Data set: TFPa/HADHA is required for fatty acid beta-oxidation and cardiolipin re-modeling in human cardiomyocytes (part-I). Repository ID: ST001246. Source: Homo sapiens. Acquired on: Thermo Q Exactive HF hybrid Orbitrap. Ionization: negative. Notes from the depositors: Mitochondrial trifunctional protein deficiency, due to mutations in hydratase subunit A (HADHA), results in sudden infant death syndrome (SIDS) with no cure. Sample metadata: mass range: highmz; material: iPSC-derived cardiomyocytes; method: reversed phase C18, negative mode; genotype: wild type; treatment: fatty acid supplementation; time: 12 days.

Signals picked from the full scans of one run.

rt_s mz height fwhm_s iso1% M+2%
505 1222.909 2.5e4 3 - -
505 1468.445 2.5e4 2 - -
505 1461.903 2.4e4 2 102 -
505 1546.885 2.4e4 2 - -
505 1614.907 5.6e4 3 79 -
506 1423.758 5.8e4 4 - -
506 1585.967 3.1e4 3 - -
506 1575.947 7.7e4 2 95 -
506 1509.941 6.8e4 4 - -
506 1639.938 4.8e4 4 - -
506 1560.963 4.0e4 5 110 -
506 1703.949 3.8e4 2 99 -
506 1617.924 3.8e4 2 - -
506 1621.957 1.3e5 6 - -
506 1612.926 8.9e4 1 94 -
506 1597.978 8.4e4 2 81 -
506 1511.941 6.2e4 6 - -
506 1591.908 4.0e4 3 - -
506 1494.457 3.4e4 1 - -
506 1633.916 2.0e4 2 - -
506 1570.939 8.7e4 2 - -
506 1607.943 5.1e4 1 - -
506 1481.451 4.1e4 2 126 -
506 1379.988 3.8e4 4 - -
506 1651.928 3.8e4 2 61 -
506 1568.930 3.7e4 2 - -
507 1623.953 6.9e4 2 - -
507 1571.943 5.8e4 1 - -
507 1456.945 5.7e4 2 - -
507 1490.948 5.1e4 6 - -
507 1697.926 4.4e4 2 - -
507 1573.896 3.9e4 1 - -
507 1450.315 6.2e4 2 - -
507 1608.933 2.6e4 2 - -
507 1616.933 8.2e4 5 - -
507 1505.019 4.2e4 1 - -
508 1632.955 5.5e4 4 - -
508 1615.938 8.3e4 5 - -
508 1569.937 8.2e4 7 - -
508 1478.438 6.9e4 1 - -
508 1453.884 2.6e4 2 - -
508 1449.644 8.9e4 1 - -
508 1462.983 5.0e4 2 - -
508 1526.906 3.5e4 4 - -
508 1500.885 3.2e4 2 - -
509 1472.464 7.8e4 3 - -
509 1392.904 4.8e4 2 - -
510 1461.474 6.6e4 4 152 -
510 1570.942 9.1e4 3 - -
510 1434.959 8.7e4 4 58 -
511 1536.956 1.1e5 5 - -
511 1422.955 3.9e4 2 - -
511 1496.474 8.8e4 2 - -
511 1515.952 8.4e4 5 76 -
511 1552.920 7.9e4 6 - -
511 1476.278 6.8e4 5 - -
512 1576.930 1.2e5 3 91 -
512 1642.946 7.1e4 2 - -
512 1592.933 5.0e4 4 - -
512 1223.912 2.4e4 2 - -
512 1513.949 1.4e5 6 94 -
512 1477.176 1.3e5 4 - -
512 1648.970 1.2e5 6 - -
512 1495.474 9.4e4 2 - -
512 1476.718 6.9e4 3 - -
512 1435.961 5.0e4 2 - -
512 1473.078 2.7e4 1 - -
512 1411.966 8.3e4 5 - -
512 1640.938 7.9e4 1 - -
512 1593.939 7.1e4 2 - -
512 1397.947 7.1e4 1 - -
512 1537.971 6.8e4 4 - -
512 1657.977 6.8e4 5 - -
512 1462.983 2.3e4 4 - -
513 1697.921 3.5e4 4 - -
513 1571.900 3.4e4 3 - -
513 1638.944 1.4e5 6 - -
513 1559.944 1.1e5 6 - -
513 1576.950 9.5e4 4 - -
513 1596.953 7.5e4 3 - -
513 1478.224 7.3e4 2 - -
513 1412.970 6.9e4 4 - -
513 1477.827 6.5e4 2 - -
513 1649.977 6.3e4 4 - -
513 1611.924 5.2e4 2 - -
513 1616.919 4.9e4 2 - -
513 1634.930 4.8e4 2 - -
513 1498.756 4.2e4 2 - -
513 1419.930 3.8e4 2 86 -
513 1568.972 3.5e4 3 - -
514 1624.012 5.0e4 3 104 51
514 1677.957 4.5e4 3 - -
514 1538.967 4.1e4 5 - -
514 1563.979 3.2e4 4 - -
514 1660.939 3.0e4 4 - -
514 1743.986 2.9e4 2 - -
514 1656.975 1.3e5 5 - -
514 1567.970 1.0e5 5 - -
514 1615.896 8.4e4 4 - -
514 1595.949 6.2e4 4 - -
514 1612.925 5.1e4 2 - -
514 1658.956 4.6e4 3 - -
514 1737.965 3.6e4 3 - -
514 1681.963 3.3e4 4 - -
514 1483.997 3.2e4 3 - -
514 1605.969 3.2e4 1 - -
514 1761.955 3.0e4 1 - -
514 1654.922 2.7e4 3 - -
514 1731.964 2.6e4 4 - -
514 1553.034 2.5e4 4 - -
514 1569.944 2.3e4 2 - -
514 1511.956 2.3e4 2 - -
514 1409.073 2.2e4 2 - -
515 1741.941 2.0e4 4 - -
515 1655.967 1.3e5 6 - -
515 1637.942 9.9e4 5 - -
515 1639.939 8.5e4 3 - -
515 1431.971 8.5e4 4 88 -
515 1633.932 5.8e4 3 - -
515 1678.955 3.9e4 4 123 74
515 1729.976 3.9e4 3 90 -
515 1683.967 3.9e4 3 63 -
515 1667.946 3.6e4 11 - -
515 1723.939 3.5e4 2 89 -
515 1594.952 3.3e4 2 - -
515 1650.972 3.1e4 2 - -
515 1715.942 3.0e4 3 - -
515 1759.960 2.8e4 3 - -
515 1744.987 2.8e4 4 - -
515 1413.969 2.7e4 3 - -
515 1738.968 2.6e4 2 - -
515 1542.960 2.4e4 1 - -
515 1644.943 2.2e4 3 - -
515 1475.652 2.1e4 2 - -
515 1703.951 2.1e4 2 - -
515 1659.943 5.0e4 4 - -
515 1719.941 3.6e4 3 - -
515 1721.929 3.5e4 3 - -
515 1631.932 3.2e4 2 109 -
515 1746.955 2.9e4 3 - -
515 1517.955 2.3e4 3 - -
515 1297.885 2.0e4 1 - -
515 1653.928 1.7e4 6 - -
515 1601.966 1.0e5 4 81 57
515 1457.987 1.0e5 5 - -
515 1562.975 8.5e4 6 - -
515 1664.967 8.1e4 6 70 44
515 1640.920 7.4e4 5 120 86
515 1613.895 6.4e4 5 108 -
515 1578.931 5.5e4 4 - -
515 1616.893 5.3e4 3 - -
515 1617.918 4.7e4 3 64 -
515 1597.905 3.8e4 2 114 -
515 1696.920 2.7e4 4 - -
515 1713.938 2.3e4 2 - -
515 1279.999 2.1e4 1 - -
515 1489.002 1.9e4 1 - -
515 1668.938 3.4e4 4 103 77
515 1587.964 2.8e4 2 71 -
515 1686.950 2.7e4 2 - -
515 1716.944 2.5e4 3 - -
515 1552.025 2.2e4 3 - -
515 1460.524 2.2e4 1 - -
515 1767.941 2.1e4 1 91 -
515 1704.954 2.0e4 4 - -
516 1458.989 9.0e4 5 - -
516 1634.940 1.7e4 2 - -
517 1547.981 4.4e4 7 - -
517 1722.930 1.9e4 2 - -
517 1459.973 7.8e4 6 75 -
517 1633.943 2.3e4 2 - -
518 1561.375 6.2e4 4 - -
518 1544.386 3.2e4 4 - -
518 1440.993 3.1e4 6 - -
518 1588.995 1.7e4 5 - -
519 1534.357 4.1e4 3 116 106
519 1545.385 3.8e4 4 79 60
519 1533.356 2.5e4 4 - -
519 1562.374 5.9e4 4 84 68
519 1560.373 3.7e4 3 - -
519 1543.383 2.5e4 3 - -
519 1348.936 2.9e4 7 - -
520 1485.979 7.4e4 5 - -
520 1691.979 1.8e4 6 - -
520 1429.954 1.8e4 3 - -
520 1545.977 4.7e4 6 92 -
520 1374.953 1.2e5 7 48 -
520 1486.984 6.0e4 5 60 18
520 1408.976 4.1e4 5 - -
520 1347.934 3.6e4 5 - -
520 1587.994 3.5e4 7 - -
520 1502.237 1.8e4 7 91 -
520 1607.004 1.1e5 6 71 -
520 1688.007 3.8e4 5 96 -
520 1396.934 3.5e4 7 - -
520 1591.988 3.5e4 8 121 57
520 1681.991 2.9e4 5 - -
520 1673.987 2.2e4 5 94 -
520 1294.873 2.0e4 3 - -
521 1407.973 4.7e4 5 - -
521 1627.981 2.6e4 8 107 -
521 1455.973 2.1e4 4 - -
521 1606.002 1.2e5 8 - -
521 1608.977 1.0e5 8 77 -
521 1395.930 4.9e4 8 - -
521 1682.991 2.8e4 5 - -
521 1491.022 2.4e4 5 46 -
521 1501.786 2.1e4 5 84 -
522 1433.987 6.4e4 6 76 -
522 1490.021 2.4e4 5 - -
522 1636.981 1.9e4 5 - -
522 1610.982 3.7e4 7 - -
522 1271.875 2.7e4 4 - -
522 1376.958 1.8e4 6 - -
522 1296.885 6.3e4 5 75 -
522 1456.977 1.9e4 5 - -
522 1689.999 1.9e4 4 107 -
523 1552.024 6.0e4 3 37 -
523 1298.893 2.0e4 5 - -
524 1531.043 5.3e4 6 - -
524 1270.869 3.4e4 7 - -
525 1627.951 2.8e4 2 66 -
525 1693.946 2.3e4 2 - -
525 1629.921 2.0e4 2 - -
525 1470.952 8.7e4 7 - -
525 1505.921 7.6e4 4 108 95
525 1611.978 5.3e4 4 - -
525 1591.894 4.7e4 4 - -
525 1409.984 4.6e4 3 79 32
525 1430.999 3.6e4 3 - -
525 1681.942 3.4e4 1 - -
525 1607.962 2.9e4 2 - -
525 1548.909 2.5e4 2 - -
525 1587.931 2.4e4 1 - -
525 1588.953 2.3e4 2 - -
525 1322.904 2.3e4 4 - -
526 1530.951 7.6e4 5 - -
526 1576.923 2.8e4 2 - -
526 1716.930 2.5e4 2 - -
526 1432.980 2.2e4 2 - -
526 1425.382 2.1e4 3 - -
526 1593.926 5.2e4 2 63 -
526 1663.953 2.7e4 2 - -
526 1599.997 5.4e4 3 107 -
526 1699.942 4.4e4 3 30 -
526 1695.953 3.2e4 5 107 95
526 1492.952 3.1e4 6 - -
526 1691.943 3.0e4 3 - -
526 1403.973 2.5e4 1 - -
526 1742.953 2.5e4 1 - -
526 1564.952 2.4e4 2 - -
526 1736.957 2.1e4 2 - -
526 1673.901 2.1e4 3 - -
526 1461.002 1.9e4 2 - -
526 1620.929 1.8e4 3 - -
526 1623.966 1.2e5 5 - -
526 1535.942 1.1e5 6 - -
526 1632.970 1.1e5 6 - -
526 1613.936 9.4e4 3 116 81
526 1571.951 7.2e4 5 98 -
526 1625.975 7.0e4 5 - -
526 1436.001 5.7e4 3 - -
526 1590.898 5.3e4 4 - -
526 1510.950 5.0e4 5 95 78
526 1529.946 4.8e4 6 - -
526 1567.944 4.5e4 3 78 -
526 1655.953 4.4e4 4 89 -
526 1592.902 4.1e4 3 - -
526 1636.943 3.9e4 3 - -
526 1598.951 3.4e4 3 - -
526 1453.830 3.2e4 1 - -
526 1707.965 3.2e4 3 - -
526 1721.964 3.1e4 2 - -
526 1723.960 2.8e4 1 - -
527 1617.930 7.8e4 6 - -
527 1634.959 4.3e4 3 - -
527 1612.974 4.0e4 5 - -
527 1713.958 3.7e4 2 - -
527 1573.899 3.4e4 1 - -
527 1409.359 3.1e4 1 104 -
527 1609.944 4.0e4 3 99 -
527 1607.936 3.8e4 2 - -
527 1474.470 2.4e4 2 - -
527 1552.936 8.3e4 7 - -
527 1633.967 6.6e4 6 - -
527 1437.004 5.4e4 5 - -
527 1458.994 4.2e4 3 - -
527 1719.981 3.8e4 4 - -
527 1735.954 2.2e4 2 - -
528 1578.966 1.2e5 9 - -
528 1624.974 1.0e5 5 - -
528 1452.272 7.9e4 5 186 -
528 1618.948 6.7e4 4 - -
528 1454.175 6.6e4 5 - -
528 1526.915 4.8e4 4 - -
528 1544.976 4.4e4 5 - -
528 1653.947 4.3e4 2 96 -
528 1692.953 3.8e4 2 - -
528 1471.474 9.1e4 3 54 -
528 1538.976 8.3e4 6 67 -
528 1451.721 6.5e4 5 - -
528 1517.964 5.3e4 1 - -
528 1589.897 5.1e4 4 - -
528 1705.972 4.7e4 2 90 -
528 1483.986 3.9e4 1 - -
528 1626.967 2.5e4 2 - -
528 1426.372 1.8e4 3 - -
528 1595.941 1.7e4 1 97 -
528 1553.927 7.2e4 5 - -
528 1543.970 1.1e5 8 - -
528 1454.217 1.0e5 5 - -
528 1491.950 8.4e4 4 - -
528 1594.949 5.2e4 3 - -
528 1514.973 3.8e4 5 - -
528 1480.447 2.1e4 2 - -
529 1458.011 1.0e5 5 45 -
529 1487.989 1.9e4 4 165 -
529 1574.915 4.8e4 7 - -
529 1224.914 2.6e4 4 - -
530 1515.960 1.1e5 7 - -
530 1484.480 7.0e4 4 134 -
530 1651.988 5.2e4 5 - -
530 1573.910 4.9e4 2 - -
530 1540.985 4.8e4 2 - -
530 1222.912 4.1e4 3 - -
530 1722.962 3.6e4 3 - -
530 1485.480 6.3e4 4 - -
530 1627.025 3.9e4 2 - -
530 1435.993 2.9e4 1 - -
531 1478.838 7.9e4 4 - -
531 1478.794 1.3e5 6 40 -
531 1658.992 8.9e4 5 - -
531 1645.952 5.6e4 4 - -
531 1615.923 5.1e4 3 - -
531 1297.888 3.9e4 4 - -
532 1497.484 6.0e4 3 66 -
532 1619.939 4.5e4 4 - -
532 1478.232 1.4e5 5 102 -
532 1479.191 1.1e5 5 36 -
532 1635.952 5.5e4 3 - -
532 1478.294 5.4e4 2 100 -
532 1681.960 4.3e4 3 - -
532 1662.954 4.0e4 4 - -
532 1731.987 3.8e4 3 - -
532 1646.954 3.0e4 3 - -
532 1500.488 2.9e4 2 - -
532 1510.999 2.7e4 1 - -
532 1493.956 2.5e4 2 - -
532 1278.979 2.4e4 2 - -
532 1374.944 1.8e4 2 - -
532 1616.916 6.7e4 4 - -
532 1626.010 5.4e4 2 - -
532 1600.919 4.8e4 1 - -
532 1719.976 1.9e4 2 - -
532 1433.986 1.1e5 5 - -
532 1657.985 1.1e5 5 - -
532 1603.984 1.1e5 4 90 56
532 1649.982 1.0e5 6 103 -
532 1643.946 8.9e4 4 83 -
532 1516.961 8.9e4 8 73 43
532 1601.998 8.6e4 4 84 -
532 1659.986 6.1e4 4 81 -
532 1667.978 5.8e4 1 - -
532 1597.967 5.7e4 5 94 -
532 1505.256 3.7e4 1 - -
532 1279.990 3.2e4 5 - -
532 1725.960 3.2e4 6 - -
532 1745.996 3.1e4 4 99 -
532 1721.958 2.6e4 3 121 -
532 1639.961 9.0e4 6 101 -
532 1690.000 5.0e4 2 - -
532 1223.911 4.5e4 4 63 -
532 1671.963 4.5e4 2 - -
532 1621.963 4.5e4 1 - -
532 1629.995 4.2e4 2 - -
532 1680.971 3.8e4 8 - -
532 1739.978 3.2e4 1 - -
532 1682.956 3.0e4 3 - -
532 1626.934 3.0e4 4 - -
532 1743.951 2.6e4 1 - -
532 1510.492 2.4e4 3 - -
532 1373.946 2.4e4 3 - -
532 1654.950 2.2e4 2 - -
532 1733.986 2.2e4 3 - -
532 1707.959 1.7e4 1 - -
533 1611.991 1.0e5 5 - -
533 1668.964 4.3e4 4 - -
533 1685.987 3.7e4 2 - -
533 1599.929 3.6e4 2 - -
533 1670.961 3.6e4 4 - -
533 1652.984 2.1e4 3 - -
533 1700.927 2.0e4 2 - -
533 1779.955 1.8e4 5 - -
533 1590.999 3.2e4 3 - -
533 1698.945 2.2e4 4 - -
533 1620.952 3.2e4 5 - -
534 1434.989 9.6e4 5 - -
534 1589.000 6.6e4 4 80 -
534 1547.992 6.3e4 5 94 -
534 1691.024 5.2e4 4 42 -
